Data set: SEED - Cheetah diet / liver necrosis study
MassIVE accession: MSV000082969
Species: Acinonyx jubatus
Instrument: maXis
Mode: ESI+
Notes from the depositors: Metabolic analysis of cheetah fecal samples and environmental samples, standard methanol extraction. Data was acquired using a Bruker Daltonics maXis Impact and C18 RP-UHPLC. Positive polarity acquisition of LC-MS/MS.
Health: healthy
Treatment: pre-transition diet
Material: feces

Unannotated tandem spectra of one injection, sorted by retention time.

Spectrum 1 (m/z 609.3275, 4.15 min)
359.1609 (999), 120.0819 (674), 466.2315 (298), 364.1660 (286), 483.2313 (253), 360.1632 (216), 465.2332 (204), 358.1530 (186), 464.2209 (165), 467.2393 (155), 207.1116 (125), 482.2308 (111), 229.1563 (96), 233.1666 (96), 180.1046 (89), 495.2560 (89), 382.1754 (84), 365.1687 (81), 235.1103 (77), 607.3116 (76), 591.3115 (72), 344.1636 (72), 303.1785 (67), 590.3026 (66), 343.1639 (62), 592.3248 (60), 361.1681 (56), 218.1016 (55), 299.1356 (53), 172.0803 (52), 589.2981 (49), 121.0847 (46), 116.0718 (45), 468.2406 (45), 469.2513 (44), 484.2534 (44)

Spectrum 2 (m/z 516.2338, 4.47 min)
301.1553 (999), 516.2348 (380), 429.1635 (373), 329.1516 (270), 431.1820 (222), 328.1419 (158), 430.1734 (138), 257.1292 (125), 302.1591 (112), 269.1264 (89), 303.1345 (79), 401.1760 (79), 180.0997 (78), 284.1516 (76), 355.1708 (73), 142.9402 (65), 432.1791 (65), 243.1467 (60), 383.1571 (60), 471.1619 (57), 330.1500 (55), 480.2747 (54), 357.1780 (54), 273.1569 (53), 374.1675 (52), 152.0693 (51), 371.1624 (51), 462.2792 (50), 367.1673 (48), 287.2012 (47)

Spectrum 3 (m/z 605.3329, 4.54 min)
357.1819 (999), 180.1018 (579), 303.1723 (316), 605.3310 (207), 358.1845 (206), 301.1541 (195), 480.2457 (94), 484.2417 (59), 481.2539 (56), 303.1336 (55), 302.1604 (54), 181.1061 (52), 359.1868 (37), 164.0724 (36), 287.1357 (35), 124.0781 (30)

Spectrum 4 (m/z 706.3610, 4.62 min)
458.2085 (999), 706.3591 (612), 459.2122 (346), 582.2800 (74), 583.2876 (42), 456.2541 (38), 460.2129 (34)

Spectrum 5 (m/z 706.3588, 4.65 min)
458.2077 (999), 706.3590 (591), 459.2114 (271), 343.1654 (134), 582.2795 (87), 591.3232 (82), 398.1842 (64), 592.3242 (58), 460.2173 (47), 509.2490 (40), 466.2282 (40), 313.1487 (39), 467.2327 (37), 583.2896 (36), 644.0005 (36), 399.1945 (31)

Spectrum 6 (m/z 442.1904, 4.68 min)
165.0919 (999), 243.1374 (800), 126.0223 (408), 261.1495 (405), 271.1715 (405), 299.1650 (393), 203.1058 (339), 177.0908 (267), 189.0913 (247), 244.1430 (167), 216.1141 (129), 229.1215 (120), 300.1656 (113), 166.0945 (112), 175.1133 (111), 191.1097 (103), 262.1498 (102), 281.1536 (85), 272.1712 (83), 187.1121 (83), 424.1788 (79), 149.0935 (79), 442.1941 (76), 217.1253 (72), 123.0833 (71), 215.1445 (71), 186.1057 (70), 206.0482 (70), 243.1765 (66), 201.1253 (64), 241.1236 (64), 174.1043 (62), 189.1288 (59), 238.1381 (59), 199.1495 (57), 425.1781 (57)

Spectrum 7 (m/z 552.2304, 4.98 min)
413.2372 (999), 395.2275 (713), 493.1915 (709), 511.2044 (649), 411.2202 (431), 431.2481 (348), 414.2384 (311), 393.2092 (299), 396.2296 (258), 494.1939 (228), 509.1885 (221), 429.2264 (183), 412.2234 (139), 527.1977 (124), 512.2077 (124), 432.2505 (120), 491.1805 (112), 394.2155 (101), 510.1840 (88), 529.2112 (87), 495.1880 (79), 147.1169 (68), 142.9376 (61), 513.2061 (61), 549.3447 (59), 399.1187 (56), 299.1306 (52), 215.1775 (52), 492.1872 (52), 201.1609 (46), 528.2079 (45), 545.2035 (45), 430.2353 (42), 415.1098 (42), 229.1958 (40), 272.9967 (40)

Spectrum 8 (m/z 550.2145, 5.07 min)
527.2001 (999), 447.2432 (668), 429.2319 (473), 411.2225 (461), 509.1864 (329), 510.1910 (242), 545.2111 (238), 528.2026 (221), 448.2451 (193), 529.1973 (111), 412.2237 (97), 481.2503 (86), 430.2393 (77), 465.2524 (65), 527.1396 (60), 449.2554 (56), 547.2186 (55), 451.2471 (52), 547.3228 (49), 413.2378 (47), 393.2072 (45)

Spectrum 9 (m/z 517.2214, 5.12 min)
503.3594 (999), 241.1292 (684), 170.0934 (525), 142.9377 (321), 197.1395 (193), 504.3639 (119), 224.1045 (86), 109.0768 (80), 168.1160 (79), 447.2986 (77), 459.3633 (75), 379.2382 (73), 153.0662 (64), 180.1092 (56), 199.1528 (53)

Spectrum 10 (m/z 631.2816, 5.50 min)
631.2794 (999), 347.1284 (782), 365.1388 (581), 329.1185 (391), 508.2116 (315), 366.1475 (186), 348.1340 (181), 452.1875 (159), 341.1154 (155), 506.1981 (135), 401.1394 (130), 509.2152 (107), 377.1404 (97), 359.1286 (76), 330.1198 (68), 180.1041 (57), 222.0457 (55), 524.2056 (52), 349.1249 (51), 303.1814 (45), 507.1941 (44), 587.2855 (42), 351.1254 (41), 615.3096 (40), 400.1370 (38)

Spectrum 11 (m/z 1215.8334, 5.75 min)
821.5222 (999), 820.5126 (515), 822.5273 (484), 819.5082 (445), 823.5320 (290), 435.2499 (205), 825.5265 (204), 824.5381 (97), 826.5306 (95), 827.5250 (69), 436.2520 (37)

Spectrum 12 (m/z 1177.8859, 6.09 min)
357.2800 (999), 358.2832 (285), 375.2903 (207), 785.5933 (176), 786.5972 (93), 339.2695 (65), 376.2935 (55), 359.2863 (36), 767.5831 (34)

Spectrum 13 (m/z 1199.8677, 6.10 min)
415.2831 (999), 416.2869 (262), 807.5751 (195), 433.2936 (134), 808.5783 (101), 417.2898 (41), 413.2673 (35), 434.2971 (33)

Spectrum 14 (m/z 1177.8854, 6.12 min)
357.2800 (999), 358.2834 (266), 375.2903 (166), 785.5922 (105), 339.2696 (63), 786.5959 (55), 376.2936 (45), 373.2746 (38), 359.2864 (35)

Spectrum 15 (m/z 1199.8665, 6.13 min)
413.2672 (999), 415.2825 (859), 414.2707 (298), 416.2859 (209), 807.5742 (129), 433.2935 (116), 808.5765 (68), 417.2878 (34)

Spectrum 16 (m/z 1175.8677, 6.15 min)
357.2797 (999), 358.2845 (367), 339.2725 (171), 355.2637 (153), 373.2775 (134), 375.2894 (125), 413.2656 (91), 374.2740 (70), 376.2844 (70), 784.5979 (65), 783.5837 (63), 785.6000 (59), 356.2712 (48)

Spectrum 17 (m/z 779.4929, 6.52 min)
779.4930 (999), 677.4602 (503), 567.3470 (341), 678.4648 (313), 568.3550 (145), 777.4756 (76), 679.4747 (72), 109.1096 (45), 777.4041 (38)

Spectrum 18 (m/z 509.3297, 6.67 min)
245.0510 (999), 165.0915 (616), 489.2899 (296), 205.1269 (276), 285.0808 (236), 509.3229 (156), 471.2849 (153), 246.0500 (144), 455.3197 (116), 365.1462 (97), 166.0922 (78), 247.0467 (70), 286.0851 (70), 206.1215 (57), 490.2886 (55)

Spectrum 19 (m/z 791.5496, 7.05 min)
451.2740 (999), 433.2619 (597), 791.5524 (462), 415.2520 (458), 452.2768 (329), 434.2616 (238), 416.2552 (121), 397.2506 (84), 453.2775 (53), 469.2777 (47), 435.2786 (41)

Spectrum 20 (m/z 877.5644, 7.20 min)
877.5670 (999), 775.5290 (411), 665.4265 (363), 776.5341 (150), 666.4294 (143), 777.5366 (54)

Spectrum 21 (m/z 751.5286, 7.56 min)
590.4203 (999), 591.4231 (427), 608.4325 (303), 592.4318 (119), 609.4246 (95), 715.5081 (87), 626.4457 (63), 610.4482 (62), 594.4377 (37), 593.4291 (32)

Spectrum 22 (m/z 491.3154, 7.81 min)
491.3116 (999), 488.3665 (78)

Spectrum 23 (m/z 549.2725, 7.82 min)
513.2963 (999), 514.2939 (266), 515.3054 (135), 543.2944 (92), 491.3085 (79), 492.3173 (51), 493.3225 (49), 495.2821 (49), 80.9497 (47), 513.2279 (40), 516.3110 (36)

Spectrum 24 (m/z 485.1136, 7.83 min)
485.1110 (999), 301.0584 (55)

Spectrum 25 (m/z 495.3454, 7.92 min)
493.3285 (999), 495.3434 (303)

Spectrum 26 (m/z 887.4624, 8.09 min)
887.4615 (999)

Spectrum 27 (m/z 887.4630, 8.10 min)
887.4644 (999), 229.1437 (51)

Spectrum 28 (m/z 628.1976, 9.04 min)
355.0701 (999), 223.0628 (410), 299.0618 (297), 285.0101 (294), 357.0684 (280), 356.0721 (228), 371.0983 (203), 359.0308 (162), 225.0449 (151), 300.0637 (128), 266.9977 (119), 281.0523 (118), 429.0898 (103), 341.0203 (97), 224.0651 (89), 149.0448 (77), 301.0647 (77), 286.0067 (68), 373.0948 (64), 287.0067 (58), 73.0476 (57), 297.0824 (54), 431.0854 (53), 372.1018 (49), 282.0511 (46), 625.0476 (46), 430.0845 (42), 207.0322 (39), 342.0112 (38), 360.0244 (37), 267.9992 (35), 121.0146 (33), 283.0458 (32), 268.9847 (32), 227.0257 (30)

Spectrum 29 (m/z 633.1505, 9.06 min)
633.1494 (999), 357.0683 (133), 356.0730 (61), 223.0644 (48), 225.0595 (48), 285.0115 (44), 355.0693 (44), 299.0634 (43), 301.0604 (33), 372.1006 (32), 358.0684 (29), 300.0626 (28), 227.0413 (28), 287.0054 (26), 361.0261 (24), 281.0515 (23), 283.2662 (22), 268.9987 (21), 224.0651 (19), 286.0125 (19), 359.0647 (18), 268.0024 (18), 373.1018 (17), 282.0534 (17), 283.0478 (16), 371.0988 (14), 266.9967 (14), 73.0473 (13), 431.0843 (13), 341.0190 (11), 91.0586 (10), 207.1012 (10), 359.0320 (9), 169.0547 (9), 167.0550 (9), 149.0457 (9)

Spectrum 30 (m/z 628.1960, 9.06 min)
355.0702 (999), 223.0638 (440), 299.0614 (338), 285.0109 (323), 356.0710 (311), 357.0678 (202), 371.1017 (191), 225.0454 (167), 281.0511 (143), 359.0295 (133), 224.0647 (114), 341.0219 (97), 286.0103 (92), 266.9993 (86), 300.0637 (83), 429.0893 (81), 358.0668 (72), 360.0301 (65), 372.1033 (62), 297.0836 (62), 301.0566 (57), 268.0028 (54), 373.0905 (54), 207.0320 (52), 226.0432 (52), 167.0555 (50), 149.0455 (45), 283.0486 (43), 73.0473 (36), 91.0592 (35), 287.0060 (33), 268.9803 (32), 445.1198 (32)

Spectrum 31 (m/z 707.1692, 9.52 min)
707.1683 (999), 355.0710 (69), 357.0688 (58), 223.0637 (47), 431.0904 (36), 356.0723 (33), 341.0180 (27), 371.1018 (25), 300.0663 (20), 301.0662 (20), 358.0721 (18), 360.0265 (17), 281.0483 (17), 343.0139 (17), 286.0079 (16), 373.0980 (15), 299.0639 (15), 372.1003 (14), 224.0654 (13), 287.0013 (13), 225.0587 (13), 361.0233 (12), 148.0687 (11), 285.0078 (11), 73.0477 (10), 362.0286 (10), 704.5295 (9)

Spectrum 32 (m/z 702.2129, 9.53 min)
355.0704 (999), 223.0638 (458), 299.0638 (361), 356.0725 (346), 359.0309 (344), 371.1028 (324), 285.0121 (234), 357.0675 (195), 225.0444 (192), 341.0193 (180), 281.0526 (179), 429.0897 (174), 430.0923 (111), 300.0637 (107), 372.1018 (105), 373.0906 (104), 149.0451 (103), 297.0825 (100), 266.9977 (85), 224.0630 (85), 445.1237 (84), 361.0267 (83), 286.0097 (79), 360.0266 (75), 167.0575 (59), 431.0828 (57), 207.0302 (53), 301.0620 (50), 287.0084 (46), 298.0827 (43), 73.0473 (42), 282.0518 (35), 358.0739 (34), 168.0578 (34), 239.0949 (34), 446.1212 (33)

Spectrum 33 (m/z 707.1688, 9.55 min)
707.1692 (999), 357.0689 (79), 355.0707 (50), 223.0627 (37), 356.0683 (35), 300.0637 (34), 299.0643 (31), 225.0618 (28), 343.0158 (25), 224.0666 (22), 431.0879 (21), 360.0277 (21), 361.0274 (21), 358.0734 (20), 281.0507 (18), 149.0451 (17), 373.0970 (17), 341.0216 (15), 285.0094 (15), 301.0598 (15), 359.0290 (15), 372.1028 (14), 432.0890 (13), 286.0088 (13), 362.0237 (13), 287.0079 (13), 297.0836 (12), 430.0863 (12), 429.0931 (11), 283.0483 (11), 359.0699 (10), 268.0017 (9), 266.9968 (8), 226.0449 (7), 342.0279 (7), 91.0581 (7)

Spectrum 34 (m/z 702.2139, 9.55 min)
355.0716 (999), 223.0645 (434), 359.0271 (310), 356.0719 (307), 299.0626 (282), 371.1008 (270), 429.0877 (269), 285.0104 (234), 281.0529 (187), 341.0165 (171), 357.0710 (160), 360.0304 (128), 266.9998 (127), 225.0447 (124), 300.0610 (113), 430.0879 (104), 445.1197 (101), 224.0666 (93), 373.0968 (82), 301.0616 (80), 297.0813 (79), 167.0558 (74), 431.0817 (73), 372.1024 (73), 361.0276 (66), 149.0445 (65), 342.0189 (60), 343.0214 (59), 287.0047 (49), 358.0701 (48), 147.0664 (41), 73.0460 (40), 374.0847 (36), 221.0843 (36), 282.0544 (35), 91.0562 (33)

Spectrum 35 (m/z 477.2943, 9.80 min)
253.0442 (999), 309.1035 (566), 365.1675 (346), 254.0458 (145), 271.0548 (115), 310.1072 (106), 366.1682 (101), 138.9101 (99), 461.2577 (76), 307.1098 (55), 147.1164 (50), 327.1168 (48)

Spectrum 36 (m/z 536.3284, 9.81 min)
282.2805 (999), 365.1680 (871), 309.1052 (819), 253.0448 (604), 499.2744 (543), 283.2829 (263), 281.2975 (205), 366.1774 (185), 421.2265 (179), 299.3069 (172), 310.1120 (129), 383.1775 (91), 254.0470 (84), 453.7896 (80), 367.1729 (59), 107.9658 (57), 327.1119 (57), 363.7895 (56), 336.7958 (55), 422.2402 (53), 477.2877 (53), 381.7968 (51), 82.9464 (46), 311.1118 (46)

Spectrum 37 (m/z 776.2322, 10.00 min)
355.0701 (999), 299.0627 (415), 223.0639 (403), 371.1013 (372), 356.0702 (351), 359.0293 (335), 285.0099 (228), 281.0504 (227), 429.0891 (214), 341.0190 (190), 357.0696 (171), 372.1011 (127), 445.1215 (123), 430.0887 (118), 300.0602 (112), 225.0430 (106), 415.0376 (105), 267.0005 (100), 360.0310 (99), 149.0451 (97), 297.0812 (94), 373.0991 (92), 361.0260 (81), 282.0517 (80), 431.0876 (70), 224.0650 (67), 73.0481 (66), 167.0551 (54), 301.0587 (53), 342.0183 (52), 286.0116 (49), 358.0652 (48), 503.1080 (46), 446.1179 (38), 147.0659 (38), 283.0466 (35)

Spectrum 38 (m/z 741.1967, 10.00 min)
299.0623 (999), 281.0503 (553), 359.0307 (530), 149.0458 (394), 415.0368 (377), 341.0187 (317), 355.0705 (286), 167.0562 (272), 300.0634 (270), 225.0436 (219), 239.0955 (218), 147.0658 (200), 221.0853 (184), 344.9771 (167), 342.0182 (149), 282.0511 (147), 416.0363 (147), 207.0336 (141), 360.0294 (135), 285.0128 (130), 301.0591 (127), 361.0277 (127), 429.0886 (109), 417.0397 (102), 240.0940 (86), 73.0469 (79), 356.0741 (75), 345.9766 (74), 326.9690 (70), 343.0196 (68), 283.0487 (67), 357.0658 (62), 430.0910 (61), 168.0587 (58), 431.0887 (57), 241.0935 (49)

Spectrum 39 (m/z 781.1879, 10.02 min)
781.1884 (999), 355.0717 (175), 357.0696 (146), 356.0715 (104), 223.0649 (71), 359.0308 (65), 299.0614 (63), 301.0604 (62), 361.0281 (57), 360.0291 (54), 300.0632 (52), 358.0691 (50), 373.1013 (48), 371.0995 (38), 430.0930 (36), 281.0536 (34), 431.0873 (33), 341.0172 (33), 285.0090 (32), 343.0167 (32), 283.0466 (30), 225.0604 (28), 372.1028 (27), 286.0125 (27), 224.0664 (26), 266.9968 (25), 73.0483 (25), 342.0188 (24), 167.0567 (23), 429.0903 (23), 149.0445 (22), 447.1173 (21), 282.0536 (21), 287.0038 (20), 268.9832 (18), 302.0620 (17)

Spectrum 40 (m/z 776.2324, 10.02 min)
355.0702 (999), 299.0625 (446), 356.0723 (340), 359.0293 (294), 371.1027 (280), 223.0629 (273), 357.0689 (253), 285.0113 (229), 429.0909 (226), 281.0527 (212), 341.0206 (160), 360.0283 (136), 372.1009 (120), 225.0439 (118), 297.0818 (94), 301.0607 (89), 300.0648 (87), 267.0025 (85), 430.0856 (78), 282.0505 (76), 373.0915 (74), 167.0564 (73), 343.0143 (71), 342.0177 (70), 431.0920 (68), 445.1200 (68), 149.0450 (60), 446.1244 (54), 298.0807 (45), 207.0330 (43), 239.0947 (42), 91.0575 (38), 286.0091 (37), 224.0643 (37), 415.0335 (36), 503.1140 (35)
